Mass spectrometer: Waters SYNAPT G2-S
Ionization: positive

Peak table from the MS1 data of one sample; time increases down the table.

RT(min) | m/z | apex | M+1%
5.43 | 476.305 | 3.2e2 | -
5.43 | 469.205 | 2.7e2 | -
5.43 | 467.246 | 2.7e2 | -
5.43 | 411.185 | 1.7e2 | -
5.43 | 133.086 | 1.6e2 | -
5.43 | 209.928 | 1.4e2 | -
5.43 | 177.112 | 1.3e2 | -
5.43 | 210.940 | 1.2e2 | -
5.43 | 217.130 | 1.1e2 | -
5.43 | 218.939 | 1.0e2 | -
5.44 | 448.275 | 1.7e2 | -
5.44 | 237.938 | 1.3e2 | -
5.44 | 435.220 | 1.3e2 | -
5.44 | 259.895 | 1.2e2 | -
5.44 | 133.975 | 1.1e2 | -
5.44 | 283.173 | 1.0e2 | -
5.44 | 188.938 | 8.6e1 | -
5.47 | 210.953 | 1.6e2 | -
5.47 | 273.094 | 1.4e2 | -
5.47 | 298.878 | 1.4e2 | -
5.47 | 270.888 | 8.3e1 | -
5.49 | 407.188 | 3.8e2 | -
5.49 | 333.152 | 2.6e2 | -
5.49 | 297.875 | 1.8e2 | -
5.49 | 429.170 | 1.4e2 | -
5.49 | 136.035 | 9.3e1 | -
5.51 | 194.006 | 3.6e2 | -
5.51 | 471.352 | 3.4e2 | -
5.51 | 493.334 | 1.8e2 | -
5.51 | 162.100 | 1.4e2 | -
5.51 | 195.044 | 1.4e2 | -
5.51 | 430.264 | 1.3e2 | -
5.51 | 491.315 | 1.1e2 | -
5.51 | 212.018 | 1.1e2 | -
5.51 | 157.973 | 9.0e1 | -
5.51 | 250.955 | 8.7e1 | -
5.52 | 319.173 | 3.7e2 | -
5.52 | 515.313 | 2.1e2 | -
5.52 | 280.872 | 2.1e2 | -
5.52 | 282.905 | 1.4e2 | -
5.52 | 262.862 | 1.4e2 | -
5.52 | 245.079 | 1.3e2 | -
5.52 | 125.108 | 1.3e2 | -
5.52 | 203.053 | 1.2e2 | -
5.52 | 111.092 | 1.1e2 | -
5.52 | 198.940 | 1.1e2 | -
5.52 | 272.931 | 9.8e1 | -
5.54 | 171.993 | 1.4e2 | -
5.54 | 158.974 | 1.4e2 | -
5.54 | 159.100 | 8.4e1 | -
5.56 | 289.163 | 1.4e2 | -
5.56 | 171.978 | 1.1e2 | -
5.56 | 242.885 | 9.2e1 | -
5.56 | 296.845 | 8.3e1 | -
5.57 | 130.981 | 1.5e2 | -
5.57 | 119.049 | 1.4e2 | -
5.57 | 259.885 | 1.2e2 | -
5.59 | 193.131 | 2.1e2 | -
5.59 | 133.927 | 2.0e2 | -
5.59 | 232.944 | 1.8e2 | -
5.59 | 293.107 | 1.7e2 | -
5.59 | 414.840 | 1.6e2 | -
5.59 | 301.127 | 9.5e1 | -
5.59 | 263.869 | 8.6e1 | -
5.59 | 145.991 | 8.5e1 | -
5.62 | 414.269 | 1.8e2 | -
5.62 | 191.918 | 1.5e2 | -
5.62 | 169.977 | 1.3e2 | -
5.64 | 260.068 | 1.6e2 | -
5.64 | 212.918 | 1.0e2 | -
5.64 | 121.065 | 8.3e1 | -
5.65 | 140.068 | 1.4e3 | -
5.65 | 245.135 | 7.7e2 | 20
5.65 | 511.270 | 2.8e2 | -
5.65 | 276.909 | 1.8e2 | -
5.65 | 318.052 | 1.8e2 | -
5.65 | 191.144 | 1.2e2 | -
5.65 | 237.908 | 1.1e2 | -
5.65 | 168.955 | 1.1e2 | -
5.65 | 114.957 | 9.9e1 | -
5.67 | 209.950 | 3.4e2 | -
5.67 | 269.917 | 1.4e2 | -
5.67 | 199.094 | 1.3e2 | -
5.67 | 125.002 | 1.3e2 | -
5.67 | 132.976 | 1.2e2 | -
5.67 | 239.956 | 1.1e2 | -
5.67 | 206.154 | 1.0e2 | -
5.69 | 453.208 | 1.8e3 | 17
5.69 | 415.253 | 1.7e3 | 25
5.69 | 460.311 | 1.5e3 | -
5.69 | 432.280 | 1.3e3 | -
5.69 | 492.302 | 3.5e2 | -
5.69 | 238.122 | 3.1e2 | -
5.69 | 513.229 | 3.0e2 | -
5.69 | 132.004 | 1.7e2 | -
5.69 | 134.039 | 1.6e2 | -
5.69 | 175.131 | 1.6e2 | -
5.69 | 260.888 | 1.4e2 | -
5.69 | 267.120 | 9.5e1 | -
5.70 | 497.254 | 7.3e2 | 32
5.70 | 520.331 | 2.5e2 | -
5.70 | 272.880 | 1.6e2 | -
5.70 | 479.244 | 1.5e2 | -
5.70 | 264.873 | 1.3e2 | -
5.70 | 328.878 | 1.2e2 | -
5.70 | 175.970 | 1.2e2 | -
5.70 | 128.019 | 1.1e2 | -
5.70 | 216.099 | 1.1e2 | -
5.70 | 227.103 | 1.0e2 | -
5.70 | 117.935 | 9.4e1 | -
5.70 | 295.896 | 9.1e1 | -
5.70 | 186.186 | 8.5e1 | -
5.72 | 183.193 | 1.9e2 | -
5.72 | 347.858 | 1.2e2 | -
5.72 | 208.985 | 1.2e2 | -
5.72 | 187.922 | 1.1e2 | -
5.72 | 313.844 | 9.2e1 | -
5.74 | 140.994 | 1.7e2 | -
5.74 | 233.073 | 1.7e2 | -
5.74 | 253.143 | 1.1e2 | -
5.77 | 248.900 | 2.3e2 | -
5.77 | 162.100 | 1.9e2 | -
5.77 | 148.019 | 1.8e2 | -
5.77 | 473.197 | 1.2e2 | -
5.77 | 259.114 | 1.1e2 | -
5.77 | 329.849 | 9.9e1 | -
5.77 | 188.940 | 8.5e1 | -
5.78 | 334.222 | 5.7e2 | -
5.78 | 413.265 | 5.6e2 | -
5.78 | 226.954 | 3.9e2 | -
5.78 | 491.319 | 3.8e2 | -
5.78 | 451.216 | 3.3e2 | -
5.78 | 276.907 | 1.8e2 | -
5.78 | 210.111 | 1.4e2 | -
5.78 | 205.931 | 1.4e2 | -
5.78 | 264.900 | 1.3e2 | -
5.78 | 287.886 | 1.0e2 | -
5.78 | 186.964 | 1.0e2 | -
5.78 | 365.155 | 8.9e1 | -
5.80 | 135.044 | 3.3e2 | -
5.80 | 270.916 | 2.3e2 | -
5.80 | 304.211 | 1.7e2 | -
5.80 | 194.955 | 1.7e2 | -
5.80 | 192.948 | 1.5e2 | -
5.80 | 288.921 | 1.4e2 | -
5.80 | 256.899 | 1.4e2 | -
5.80 | 237.908 | 1.2e2 | -
5.80 | 321.152 | 1.1e2 | -
5.82 | 220.935 | 1.6e2 | -
5.82 | 251.125 | 1.4e2 | -
5.82 | 141.936 | 1.3e2 | -
5.82 | 246.935 | 1.1e2 | -
5.82 | 269.922 | 1.1e2 | -
5.82 | 320.899 | 9.7e1 | -
5.82 | 256.264 | 8.7e1 | -
5.83 | 377.178 | 2.8e2 | -
5.83 | 215.978 | 1.7e2 | -
5.83 | 327.199 | 1.7e2 | -
5.83 | 379.173 | 1.5e2 | -
5.83 | 130.953 | 1.3e2 | -
5.83 | 140.988 | 9.7e1 | -
5.83 | 191.143 | 9.4e1 | -
5.83 | 214.012 | 9.3e1 | -
5.83 | 394.214 | 8.6e1 | -
5.85 | 363.198 | 4.1e2 | -
5.85 | 259.152 | 3.1e2 | -
5.85 | 209.948 | 2.8e2 | -
5.85 | 189.945 | 1.9e2 | -
5.85 | 154.933 | 1.5e2 | -
5.85 | 129.953 | 1.4e2 | -
5.85 | 126.957 | 1.3e2 | -
5.85 | 206.917 | 1.3e2 | -
5.85 | 195.967 | 1.2e2 | -
5.85 | 244.936 | 1.2e2 | -
5.85 | 206.928 | 1.1e2 | -
5.85 | 131.085 | 1.1e2 | -
5.85 | 251.163 | 1.1e2 | -
5.85 | 135.944 | 9.4e1 | -
5.85 | 430.244 | 8.7e1 | -
5.87 | 179.990 | 1.1e3 | -
5.87 | 154.968 | 1.2e2 | -
5.87 | 171.978 | 1.1e2 | -
5.87 | 180.989 | 1.1e2 | -
5.87 | 210.167 | 9.3e1 | -
5.87 | 156.890 | 9.1e1 | -
5.88 | 555.298 | 2.8e2 | -
5.88 | 318.227 | 2.2e2 | -
5.88 | 168.925 | 1.2e2 | -
5.88 | 240.886 | 1.1e2 | -
5.88 | 192.930 | 9.3e1 | -
5.91 | 541.282 | 7.4e2 | 27
5.91 | 557.256 | 2.9e2 | -
5.91 | 222.112 | 2.6e2 | -
5.91 | 536.327 | 2.1e2 | -
5.91 | 155.155 | 1.6e2 | -
5.91 | 391.284 | 1.6e2 | -
5.91 | 211.940 | 1.3e2 | -
5.91 | 275.888 | 1.3e2 | -
5.91 | 144.081 | 1.1e2 | -
5.91 | 186.956 | 8.6e1 | -
5.91 | 122.964 | 8.5e1 | -
5.93 | 476.306 | 1.7e3 | 29
5.93 | 497.235 | 1.7e3 | 24
5.93 | 504.336 | 1.5e3 | -
5.93 | 459.279 | 1.4e3 | 25
5.93 | 209.950 | 3.3e2 | -
5.93 | 564.359 | 2.5e2 | -
5.93 | 192.937 | 2.0e2 | -
5.93 | 381.119 | 9.3e1 | -
5.95 | 318.227 | 3.2e2 | -
5.95 | 213.110 | 1.5e2 | -
5.95 | 231.121 | 1.4e2 | -
5.95 | 225.109 | 1.3e2 | -
5.95 | 262.860 | 1.3e2 | -
5.95 | 212.016 | 1.2e2 | -
5.95 | 143.959 | 9.6e1 | -
5.95 | 279.161 | 8.3e1 | -
5.96 | 195.959 | 1.6e2 | -
5.96 | 295.837 | 1.5e2 | -
5.96 | 186.922 | 1.1e2 | -
5.96 | 117.935 | 1.0e2 | -
5.96 | 208.987 | 1.0e2 | -
5.96 | 299.922 | 8.2e1 | -
5.98 | 183.912 | 2.6e2 | -
5.98 | 336.239 | 1.6e2 | -
5.98 | 492.301 | 1.4e2 | -
5.98 | 180.947 | 1.2e2 | -
5.98 | 163.000 | 1.2e2 | -
5.98 | 239.957 | 1.1e2 | -
5.98 | 250.952 | 1.1e2 | -
5.98 | 255.121 | 8.8e1 | -
6.00 | 475.324 | 2.3e3 | -
6.00 | 453.343 | 1.1e3 | -
6.00 | 194.117 | 1.0e3 | -
6.00 | 345.151 | 4.2e2 | -
6.00 | 133.927 | 1.4e2 | -
6.00 | 180.992 | 1.3e2 | -
6.00 | 199.942 | 1.2e2 | -
6.00 | 271.263 | 1.0e2 | -
6.00 | 184.111 | 9.4e1 | -
6.00 | 319.231 | 9.3e1 | -
6.00 | 161.132 | 8.9e1 | -
6.01 | 179.063 | 1.2e3 | 16
6.01 | 413.265 | 5.0e2 | -
6.01 | 209.981 | 4.6e2 | -
6.01 | 495.240 | 3.7e2 | -
6.01 | 181.931 | 1.5e2 | -
6.01 | 193.919 | 1.4e2 | -
6.01 | 232.944 | 1.3e2 | -
6.01 | 282.906 | 1.2e2 | -
6.01 | 133.973 | 1.2e2 | -
6.01 | 186.967 | 1.1e2 | -
6.01 | 492.316 | 8.7e1 | -
6.03 | 134.942 | 3.8e2 | -
6.03 | 317.119 | 3.4e2 | -
6.03 | 267.951 | 3.0e2 | -
6.03 | 142.964 | 1.8e2 | -
6.03 | 175.131 | 1.5e2 | -
6.03 | 137.987 | 1.5e2 | -
6.03 | 194.935 | 1.4e2 | -
6.03 | 256.901 | 1.3e2 | -
6.03 | 247.944 | 1.1e2 | -
6.03 | 213.161 | 8.7e1 | -
6.03 | 168.954 | 8.5e1 | -
6.06 | 565.284 | 2.0e2 | -
6.06 | 259.893 | 1.2e2 | -
6.06 | 186.185 | 1.1e2 | -
6.06 | 115.980 | 1.0e2 | -
6.08 | 185.927 | 3.0e2 | -
6.08 | 599.324 | 2.5e2 | -
6.08 | 279.864 | 1.8e2 | -
6.08 | 192.138 | 1.7e2 | -
6.08 | 142.961 | 1.6e2 | -
6.08 | 175.970 | 1.6e2 | -
6.08 | 233.183 | 1.3e2 | -
6.08 | 281.050 | 1.0e2 | -
6.08 | 415.249 | 9.2e1 | -
6.09 | 172.095 | 2.8e2 | -
6.09 | 125.002 | 1.8e2 | -
6.09 | 203.939 | 1.6e2 | -
6.09 | 206.917 | 1.4e2 | -
6.09 | 313.904 | 1.3e2 | -
6.09 | 125.108 | 1.2e2 | -
6.09 | 371.227 | 1.1e2 | -
6.11 | 407.225 | 8.2e2 | -
6.11 | 580.354 | 3.0e2 | 33
6.11 | 601.281 | 2.9e2 | -
6.11 | 423.197 | 2.7e2 | -
6.11 | 304.148 | 2.2e2 | -
6.11 | 349.185 | 1.6e2 | -
6.11 | 270.042 | 1.3e2 | -
6.11 | 416.250 | 1.2e2 | -
6.11 | 236.028 | 1.0e2 | -
6.11 | 148.962 | 9.6e1 | -
6.13 | 520.331 | 1.7e3 | 31
6.13 | 541.261 | 1.7e3 | 21
6.13 | 548.363 | 1.5e3 | 24
6.13 | 503.305 | 1.4e3 | -
6.13 | 585.308 | 7.4e2 | 35
6.13 | 373.232 | 5.3e2 | -
6.13 | 421.203 | 3.6e2 | -
6.13 | 402.270 | 2.9e2 | -
6.13 | 608.384 | 2.3e2 | -
6.13 | 276.898 | 1.9e2 | -
6.13 | 385.241 | 1.7e2 | -
6.13 | 121.967 | 1.6e2 | -
6.13 | 206.948 | 1.5e2 | -
6.13 | 126.972 | 1.5e2 | -
6.13 | 296.905 | 1.4e2 | -
6.13 | 119.088 | 1.4e2 | -
6.13 | 210.950 | 1.4e2 | -
6.13 | 209.095 | 1.0e2 | -
6.13 | 145.989 | 1.0e2 | -
6.13 | 564.358 | 8.7e1 | -
6.14 | 255.120 | 3.0e2 | -
6.14 | 274.138 | 2.9e2 | -
6.14 | 132.977 | 1.9e2 | -
6.14 | 220.934 | 1.3e2 | -
6.14 | 293.109 | 1.3e2 | -
6.14 | 217.859 | 1.1e2 | -
6.16 | 247.892 | 2.0e2 | -
6.16 | 183.097 | 1.5e2 | -
6.16 | 234.932 | 1.4e2 | -
6.16 | 257.099 | 1.3e2 | -
6.16 | 567.298 | 1.3e2 | -
6.16 | 209.928 | 1.1e2 | -
6.18 | 252.158 | 2.0e2 | -
6.18 | 111.984 | 1.9e2 | -
6.18 | 232.928 | 1.6e2 | -
6.18 | 236.168 | 1.5e2 | -
6.18 | 139.050 | 1.5e2 | -
6.18 | 239.957 | 1.1e2 | -
6.18 | 191.917 | 1.1e2 | -
6.18 | 562.341 | 1.0e2 | -
6.18 | 210.935 | 9.8e1 | -
6.18 | 251.163 | 8.5e1 | -
6.21 | 181.986 | 5.0e2 | -
6.21 | 539.267 | 4.4e2 | -
6.21 | 286.921 | 2.3e2 | -
6.21 | 203.939 | 1.6e2 | -
6.21 | 303.177 | 1.5e2 | -
6.21 | 102.970 | 1.3e2 | -
6.21 | 295.894 | 1.2e2 | -
6.21 | 218.868 | 1.1e2 | -
6.22 | 199.180 | 4.9e2 | -
6.22 | 125.963 | 2.2e2 | -
6.22 | 218.108 | 1.6e2 | -
6.22 | 276.907 | 1.5e2 | -
6.22 | 643.352 | 1.5e2 | -
6.24 | 309.936 | 3.4e2 | -
6.24 | 682.505 | 3.4e2 | -
6.24 | 653.498 | 2.8e2 | -
6.24 | 262.861 | 1.7e2 | -
6.24 | 105.954 | 1.5e2 | -
6.24 | 165.984 | 1.5e2 | -
6.24 | 282.221 | 1.2e2 | -
6.24 | 309.202 | 1.2e2 | -
6.26 | 213.177 | 2.2e3 | 17
6.26 | 246.149 | 1.4e3 | 26
6.26 | 459.351 | 1.2e3 | 25
6.26 | 435.331 | 1.0e3 | 30
6.26 | 653.831 | 8.8e2 | -
6.26 | 653.997 | 7.2e2 | -
6.26 | 629.334 | 6.8e2 | 28
6.26 | 537.294 | 5.1e2 | -
6.26 | 227.677 | 4.7e2 | -
6.26 | 784.398 | 4.6e2 | -
6.26 | 326.279 | 4.3e2 | -
6.26 | 163.644 | 4.1e2 | -
6.26 | 498.402 | 3.9e2 | -
6.26 | 254.135 | 3.6e2 | -
6.26 | 654.332 | 3.2e2 | -
6.26 | 560.716 | 2.9e2 | -
6.26 | 475.750 | 2.2e2 | -
6.26 | 137.987 | 2.1e2 | -
6.26 | 343.308 | 2.1e2 | -
6.26 | 645.309 | 2.0e2 | -
6.26 | 560.854 | 2.0e2 | -
6.26 | 143.980 | 1.4e2 | -
6.26 | 475.811 | 1.3e2 | -
6.26 | 220.937 | 1.2e2 | -
6.26 | 212.016 | 9.6e1 | -
6.27 | 326.161 | 4.6e2 | -
6.27 | 560.566 | 3.6e2 | -
6.27 | 784.193 | 3.6e2 | -
6.27 | 784.595 | 2.6e2 | -
6.27 | 783.997 | 2.1e2 | -
6.27 | 652.410 | 2.1e2 | -
6.27 | 155.071 | 2.0e2 | -
6.27 | 182.154 | 2.0e2 | -
6.27 | 172.153 | 1.8e2 | -
6.27 | 475.600 | 1.8e2 | -
6.27 | 304.133 | 1.7e2 | -
6.27 | 188.938 | 1.5e2 | -
6.27 | 206.948 | 1.3e2 | -
6.29 | 585.288 | 1.8e3 | -
6.29 | 564.358 | 1.7e3 | 34
6.29 | 547.331 | 1.3e3 | 25
6.29 | 296.152 | 1.2e3 | 24
6.29 | 592.390 | 1.2e3 | 43
